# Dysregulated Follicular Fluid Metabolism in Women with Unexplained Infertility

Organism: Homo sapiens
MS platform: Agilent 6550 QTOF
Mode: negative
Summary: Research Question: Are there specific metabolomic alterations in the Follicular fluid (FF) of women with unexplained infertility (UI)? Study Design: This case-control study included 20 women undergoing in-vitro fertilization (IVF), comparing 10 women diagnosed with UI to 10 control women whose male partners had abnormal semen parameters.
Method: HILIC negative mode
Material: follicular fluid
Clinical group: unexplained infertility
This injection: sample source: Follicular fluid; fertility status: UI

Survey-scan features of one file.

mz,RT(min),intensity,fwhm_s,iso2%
349.268,2.58,2.3e3,20,-
514.302,2.58,2.2e3,79,-
864.650,2.58,1.4e3,26,-
604.306,2.58,1.2e3,26,-
807.028,2.58,9.9e2,41,-
680.955,2.63,2.8e3,23,-
588.324,2.63,2.3e3,71,-
546.310,2.63,2.1e3,73,-
590.339,2.63,2.0e3,59,-
602.294,2.63,1.6e3,76,-
965.031,2.63,1.1e3,49,-
945.034,2.63,1.0e3,54,-
855.029,2.63,9.6e2,27,-
553.303,2.70,1.9e3,16,-
319.224,2.70,1.9e3,40,-
585.346,2.70,1.8e3,63,-
359.230,2.70,1.5e3,15,-
586.349,2.70,1.3e3,27,-
534.351,2.70,1.2e3,27,-
435.342,2.70,1.2e3,24,-
959.031,2.70,1.1e3,57,-
751.013,2.70,1.0e3,48,-
829.022,2.70,1.0e3,32,-
885.027,2.70,1.0e3,34,-
771.021,2.70,1.0e3,38,-
295.224,2.79,2.8e3,27,-
269.208,2.79,1.4e3,24,-
590.445,2.79,1.3e3,65,-
654.298,2.79,1.1e3,28,-
618.282,2.84,2.4e3,83,-
427.211,2.84,2.3e3,25,-
570.361,2.84,1.8e3,67,-
257.071,2.84,1.7e3,30,-
293.050,2.84,1.6e3,18,-
548.433,2.84,1.3e3,90,-
999.039,2.84,9.2e2,45,-
886.485,2.90,2.3e3,26,-
490.356,2.90,1.7e3,93,-
632.255,2.90,1.5e3,60,-
515.368,2.90,1.3e3,85,-
